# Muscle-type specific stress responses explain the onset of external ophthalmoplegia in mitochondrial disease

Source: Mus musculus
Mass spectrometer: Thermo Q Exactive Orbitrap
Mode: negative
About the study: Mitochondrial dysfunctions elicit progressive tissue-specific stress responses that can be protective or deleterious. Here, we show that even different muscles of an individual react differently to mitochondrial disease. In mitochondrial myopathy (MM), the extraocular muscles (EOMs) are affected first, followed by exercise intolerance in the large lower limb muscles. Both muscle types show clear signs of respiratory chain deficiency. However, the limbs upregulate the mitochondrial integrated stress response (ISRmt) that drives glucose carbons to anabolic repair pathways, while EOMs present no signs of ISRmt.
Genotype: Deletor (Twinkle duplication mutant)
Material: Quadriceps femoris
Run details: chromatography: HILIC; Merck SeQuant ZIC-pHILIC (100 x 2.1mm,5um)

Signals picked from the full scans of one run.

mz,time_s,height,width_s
89.049,362,1.5e6,17
262.977,362,1.3e6,15
240.996,362,6.7e5,20
59.014,363,6.7e6,5
197.006,363,3.7e6,17
153.555,363,6.5e5,6
243.124,363,6.1e5,5
136.028,363,5.8e5,10
129.056,363,5.1e5,31
293.052,364,1.9e6,10
315.034,364,1.3e6,13
119.035,365,1.4e6,8
158.017,365,8.8e5,17
337.016,365,8.6e5,12
193.072,366,2.2e6,15
146.966,366,8.5e5,9
63.993,366,4.2e5,9
143.108,368,3.2e5,5
116.036,369,3.3e5,14
152.002,372,1.1e6,13
116.072,372,3.4e5,17
100.986,373,7.5e6,8
95.986,375,2.3e5,12
91.041,376,1.4e6,49
294.904,376,5.0e5,21
96.970,376,3.6e5,49
59.014,377,5.3e6,5
237.125,378,4.5e5,31
170.080,378,3.8e5,14
135.971,378,3.2e5,12
126.905,379,1.1e6,10
61.005,380,6.6e6,5
255.982,380,3.5e5,12
147.066,382,5.7e5,15
212.018,382,3.3e5,8
190.010,383,6.4e5,13
150.017,384,1.5e6,14
217.083,384,4.5e5,12
357.090,385,4.1e6,20
178.041,385,2.2e6,19
379.071,385,6.2e5,24
286.091,385,5.2e5,16
189.088,385,3.8e5,15
454.055,386,2.2e5,15
89.047,389,5.8e5,50
178.543,389,4.9e5,15
160.098,390,1.2e6,17
235.082,390,6.2e5,12
308.073,390,3.9e5,22
224.091,390,2.7e5,7
192.023,390,1.7e5,10
103.041,391,3.3e6,13
348.092,391,1.4e6,20
158.119,391,1.1e6,16
264.109,391,1.1e6,17
195.045,392,5.4e5,19
100.054,393,8.0e5,10
204.088,393,6.5e5,22
89.003,393,4.5e5,15
85.030,394,4.0e5,129
142.996,394,3.6e5,24
100.986,396,6.8e6,8
201.114,396,1.4e6,10
202.109,396,1.0e6,19
155.010,396,3.1e5,12
115.040,396,2.2e5,9
122.066,398,2.0e5,8
59.014,399,3.5e6,5
61.006,399,2.3e6,6
163.061,399,1.3e6,29
60.942,399,8.0e5,12
307.085,399,2.9e5,6
245.140,402,2.3e5,9
61.006,404,7.5e6,7
100.986,405,6.7e6,7
143.046,405,5.2e5,13
59.997,405,4.1e5,34
272.922,405,3.1e5,7
126.020,405,2.3e5,5
129.020,406,1.7e6,35
297.157,406,2.4e5,12
122.033,406,2.0e5,7
244.906,407,2.9e5,20
145.984,408,4.3e5,21
101.061,408,3.3e5,38
166.054,409,9.4e5,56
59.014,411,3.6e6,35
100.986,412,6.2e6,7
146.046,412,3.8e6,13
89.028,413,4.9e5,30
143.108,413,3.0e5,9
60.998,414,2.2e6,5
129.020,414,2.1e6,16
178.072,414,1.1e6,12
204.914,414,8.9e5,23
116.072,414,8.4e5,19
100.986,416,5.4e6,47
119.035,416,1.0e6,14
200.942,416,1.9e5,7
61.006,418,6.2e6,7
